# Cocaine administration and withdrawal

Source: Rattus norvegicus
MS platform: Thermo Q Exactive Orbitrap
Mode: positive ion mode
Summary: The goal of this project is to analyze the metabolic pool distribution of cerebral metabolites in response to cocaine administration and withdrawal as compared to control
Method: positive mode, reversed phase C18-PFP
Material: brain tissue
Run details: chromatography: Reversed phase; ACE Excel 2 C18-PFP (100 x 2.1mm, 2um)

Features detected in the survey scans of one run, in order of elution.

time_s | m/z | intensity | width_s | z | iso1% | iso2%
216 | 823.9 | 5.5e4 | 4 | - | - | -
216 | 381.8 | 5.1e4 | 2 | - | - | -
216 | 839.5 | 4.8e4 | 2 | 1 | 53 | -
216 | 813.3 | 3.9e4 | 4 | - | - | -
216 | 377.3 | 3.7e4 | 3 | - | - | -
216 | 868.7 | 3.6e4 | 2 | - | - | -
216 | 841.5 | 3.1e4 | 2 | - | - | -
216 | 843.0 | 3.1e4 | 4 | - | - | -
216 | 888.9 | 3.0e4 | 4 | - | - | -
216 | 865.7 | 2.8e4 | 2 | - | - | -
216 | 717.8 | 7.8e4 | 2 | - | - | -
216 | 438.3 | 5.0e4 | 2 | - | - | -
216 | 812.9 | 5.0e4 | 3 | - | - | -
216 | 745.6 | 4.8e4 | 4 | - | - | -
216 | 958.9 | 4.6e4 | 2 | 1 | 44 | -
216 | 893.8 | 3.4e4 | 2 | 1 | 69 | -
216 | 693.3 | 3.2e4 | 4 | - | - | -
216 | 789.3 | 3.1e4 | 2 | - | - | -
216 | 421.2 | 3.0e4 | 3 | - | - | -
216 | 864.4 | 2.9e4 | 4 | - | - | -
216 | 824.2 | 6.0e4 | 3 | - | - | -
216 | 682.5 | 4.1e4 | 3 | - | - | -
216 | 891.9 | 4.1e4 | 3 | - | - | -
216 | 162.0 | 4.0e4 | 12 | - | - | -
216 | 268.1 | 3.9e4 | 3 | - | - | -
216 | 518.5 | 3.0e4 | 7 | - | - | -
217 | 273.2 | 5.2e4 | 3 | - | - | -
217 | 817.5 | 4.0e4 | 3 | 1 | 55 | -
217 | 518.3 | 3.7e4 | 4 | - | - | -
217 | 683.2 | 3.1e4 | 3 | - | - | -
217 | 938.6 | 3.0e4 | 5 | - | - | -
217 | 899.7 | 2.9e4 | 4 | - | - | -
218 | 235.1 | 3.5e4 | 3 | - | - | -
218 | 352.3 | 6.0e4 | 3 | 1 | 30 | -
218 | 346.2 | 3.6e4 | 3 | - | - | -
218 | 886.2 | 3.6e4 | 2 | - | - | -
219 | 345.2 | 3.9e4 | 3 | - | - | -
219 | 141.2 | 3.4e4 | 6 | - | - | -
219 | 730.6 | 3.0e4 | 3 | - | - | -
219 | 940.2 | 2.9e4 | 3 | - | - | -
219 | 401.9 | 1.1e5 | 4 | - | - | -
219 | 784.5 | 5.3e4 | 3 | 1 | 46 | -
219 | 669.1 | 4.7e4 | 4 | - | - | -
219 | 403.9 | 4.7e4 | 2 | - | - | -
219 | 797.5 | 3.4e4 | 5 | - | - | -
219 | 392.5 | 6.9e4 | 2 | - | - | -
219 | 669.8 | 5.2e4 | 3 | - | - | -
219 | 184.1 | 5.2e4 | 5 | - | - | -
219 | 460.4 | 4.9e4 | 2 | 1 | 48 | -
219 | 540.4 | 3.6e4 | 2 | - | - | -
219 | 384.1 | 3.5e4 | 3 | - | - | -
219 | 92.4 | 3.3e4 | 8 | - | - | -
220 | 382.1 | 3.0e4 | 2 | - | - | -
220 | 877.1 | 2.9e4 | 3 | - | - | -
220 | 669.4 | 6.7e4 | 4 | - | - | -
221 | 402.8 | 3.5e4 | 2 | - | - | -
221 | 330.1 | 3.4e4 | 4 | - | - | -
221 | 913.0 | 3.3e4 | 4 | 1 | 85 | -
221 | 311.4 | 3.2e4 | 5 | - | - | -
221 | 272.0 | 3.0e4 | 6 | - | - | -
221 | 851.9 | 2.8e4 | 5 | - | - | -
221 | 298.2 | 1.2e5 | 2 | - | - | -
221 | 395.2 | 9.5e4 | 2 | - | - | -
221 | 430.9 | 8.2e4 | 2 | - | - | -
221 | 475.7 | 5.4e4 | 3 | - | - | -
221 | 290.0 | 4.9e4 | 4 | - | - | -
221 | 410.0 | 4.6e4 | 2 | - | - | -
221 | 910.9 | 4.4e4 | 3 | - | - | -
221 | 321.8 | 4.0e4 | 3 | - | - | -
221 | 557.7 | 3.9e4 | 2 | - | - | -
221 | 373.1 | 3.9e4 | 2 | - | - | -
221 | 827.4 | 3.2e4 | 3 | - | - | -
221 | 479.3 | 2.9e4 | 2 | - | - | -
221 | 411.0 | 2.8e4 | 3 | - | - | -
222 | 429.9 | 1.1e5 | 2 | - | - | -
222 | 476.2 | 1.1e5 | 2 | - | - | -
222 | 400.1 | 9.2e4 | 2 | - | - | -
222 | 359.2 | 8.2e4 | 2 | - | - | -
222 | 416.1 | 7.6e4 | 3 | - | - | -
222 | 363.2 | 6.9e4 | 2 | - | - | -
222 | 407.1 | 6.8e4 | 2 | - | - | -
222 | 432.2 | 6.4e4 | 4 | - | - | -
222 | 394.6 | 5.4e4 | 2 | - | - | -
222 | 408.2 | 5.2e4 | 2 | - | - | -
222 | 360.2 | 5.1e4 | 4 | - | - | -
222 | 902.2 | 5.0e4 | 2 | - | - | -
222 | 387.1 | 4.6e4 | 2 | - | - | -
222 | 409.1 | 4.5e4 | 2 | - | - | -
222 | 393.4 | 4.4e4 | 2 | - | - | -
222 | 190.1 | 4.1e4 | 4 | - | - | -
222 | 320.9 | 4.1e4 | 2 | - | - | -
222 | 318.2 | 3.8e4 | 3 | - | - | -
222 | 399.0 | 3.5e4 | 2 | - | - | -
222 | 998.5 | 3.4e4 | 2 | - | - | -
222 | 805.9 | 3.4e4 | 7 | - | - | -
222 | 312.1 | 3.1e4 | 9 | - | - | -
222 | 786.9 | 3.1e4 | 3 | - | - | -
222 | 914.5 | 3.0e4 | 5 | - | - | -
222 | 326.3 | 2.9e4 | 2 | - | - | -
222 | 798.1 | 2.8e4 | 6 | - | - | -
222 | 364.2 | 2.8e4 | 3 | - | - | -
222 | 391.5 | 2.8e4 | 2 | - | - | -
222 | 312.9 | 8.2e4 | 4 | - | - | -
222 | 415.5 | 6.3e4 | 4 | - | - | -
222 | 828.4 | 4.6e4 | 3 | 1 | 52 | -
222 | 297.2 | 3.7e4 | 4 | - | - | -
222 | 852.8 | 3.5e4 | 3 | - | - | -
222 | 941.9 | 3.4e4 | 5 | - | - | -
222 | 928.2 | 3.1e4 | 3 | - | - | -
222 | 941.0 | 2.9e4 | 3 | - | - | -
222 | 179.4 | 1.0e5 | 4 | - | - | -
222 | 414.7 | 7.5e4 | 2 | - | - | -
222 | 406.2 | 7.5e4 | 2 | - | - | -
222 | 345.2 | 6.8e4 | 2 | - | - | -
222 | 361.2 | 6.8e4 | 4 | - | - | -
222 | 379.1 | 5.2e4 | 2 | 1 | 31 | -
222 | 881.6 | 3.8e4 | 3 | 1 | 66 | -
222 | 121.1 | 3.4e4 | 9 | - | - | -
222 | 315.9 | 3.3e4 | 4 | - | - | -
222 | 897.0 | 3.3e4 | 3 | - | - | -
222 | 482.3 | 3.1e4 | 2 | - | - | -
223 | 378.0 | 1.2e5 | 2 | - | - | -
223 | 425.9 | 8.3e4 | 2 | 1 | 18 | -
223 | 377.0 | 6.2e4 | 3 | - | - | -
223 | 346.3 | 5.3e4 | 2 | - | - | -
223 | 276.2 | 4.7e4 | 2 | 1 | 32 | -
223 | 794.3 | 4.0e4 | 3 | - | - | -
223 | 376.0 | 5.1e4 | 3 | - | - | -
224 | 185.2 | 9.5e4 | 4 | - | - | -
224 | 900.6 | 5.6e4 | 4 | - | - | -
224 | 562.4 | 4.4e4 | 5 | - | - | -
224 | 858.5 | 3.4e4 | 3 | - | - | -
224 | 854.0 | 3.4e4 | 3 | 1 | 57 | -
224 | 333.2 | 3.3e4 | 3 | - | - | -
224 | 933.0 | 3.0e4 | 6 | 1 | 79 | -
224 | 250.1 | 2.9e4 | 3 | - | - | -
224 | 772.5 | 1.0e5 | 3 | - | - | -
224 | 375.1 | 3.4e4 | 3 | - | - | -
224 | 233.0 | 3.1e4 | 3 | - | - | -
224 | 676.0 | 5.0e4 | 2 | - | - | -
224 | 954.6 | 3.9e4 | 1 | 1 | 53 | -
224 | 749.8 | 3.6e4 | 3 | 1 | 34 | -
225 | 438.4 | 4.4e4 | 3 | - | - | -
225 | 963.7 | 3.4e4 | 6 | - | - | -
225 | 749.4 | 3.3e4 | 3 | - | - | -
225 | 924.0 | 3.1e4 | 2 | - | - | -
225 | 313.2 | 7.3e4 | 2 | - | - | -
225 | 194.1 | 5.7e4 | 5 | - | - | -
225 | 584.4 | 5.7e4 | 3 | - | - | -
225 | 504.3 | 5.6e4 | 2 | - | - | -
225 | 852.3 | 3.7e4 | 3 | - | - | -
226 | 436.8 | 1.1e5 | 2 | 1 | 42 | -
226 | 438.1 | 3.7e4 | 4 | - | - | -
226 | 872.4 | 3.6e4 | 4 | - | - | -
226 | 314.2 | 3.2e4 | 5 | - | - | -
226 | 446.0 | 8.8e4 | 2 | 1 | 20 | -
226 | 447.8 | 6.4e4 | 2 | - | - | -
226 | 428.3 | 6.0e4 | 2 | - | - | -
226 | 271.3 | 2.8e4 | 7 | - | - | -
226 | 230.1 | 7.0e4 | 4 | - | - | -
226 | 873.7 | 3.8e4 | 5 | 1 | 85 | -
227 | 878.9 | 1.0e5 | 2 | - | - | -
227 | 897.4 | 3.1e4 | 4 | 1 | 78 | -
227 | 363.1 | 3.1e4 | 3 | - | - | -
227 | 165.1 | 9.0e4 | 4 | - | - | -
227 | 193.2 | 7.5e4 | 5 | - | - | -
227 | 891.2 | 3.4e4 | 3 | - | - | -
227 | 935.4 | 3.4e4 | 3 | 1 | 55 | -
228 | 340.3 | 5.1e4 | 3 | - | - | -
228 | 896.8 | 4.4e4 | 2 | - | - | -
228 | 935.8 | 4.2e4 | 3 | - | - | -
228 | 991.7 | 3.3e4 | 2 | - | - | -
228 | 944.0 | 2.9e4 | 4 | - | - | -
228 | 744.3 | 1.0e5 | 3 | - | - | -
228 | 228.1 | 5.6e4 | 3 | - | - | -
228 | 460.4 | 4.9e4 | 3 | 1 | 33 | -
228 | 526.4 | 3.7e4 | 2 | - | - | -
228 | 933.4 | 3.5e4 | 4 | - | - | -
228 | 874.3 | 3.3e4 | 3 | 1 | 81 | -
228 | 216.1 | 3.2e4 | 6 | - | - | -
228 | 958.7 | 2.8e4 | 5 | 1 | 84 | -
229 | 455.4 | 8.1e4 | 2 | 1 | 27 | -
229 | 470.0 | 6.3e4 | 2 | 1 | 16 | -
229 | 450.3 | 5.2e4 | 3 | - | - | -
229 | 459.4 | 4.1e4 | 2 | - | - | -
229 | 857.5 | 3.4e4 | 5 | - | - | -
229 | 946.0 | 3.3e4 | 2 | - | - | -
229 | 451.0 | 3.2e4 | 3 | - | - | -
229 | 458.8 | 1.1e5 | 2 | - | - | -
229 | 468.0 | 1.1e5 | 2 | 1 | 19 | -
229 | 317.2 | 6.6e4 | 5 | - | - | -
229 | 351.0 | 5.6e4 | 2 | - | - | -
229 | 779.8 | 4.1e4 | 4 | - | - | -
229 | 316.2 | 4.0e4 | 3 | - | - | -
229 | 964.8 | 3.0e4 | 3 | 1 | 78 | -
229 | 890.8 | 2.9e4 | 5 | - | - | -
229 | 206.1 | 8.0e4 | 3 | - | - | -
229 | 333.2 | 7.6e4 | 3 | - | - | -
229 | 189.0 | 4.3e4 | 3 | - | - | -
229 | 157.2 | 3.6e4 | 8 | - | - | -
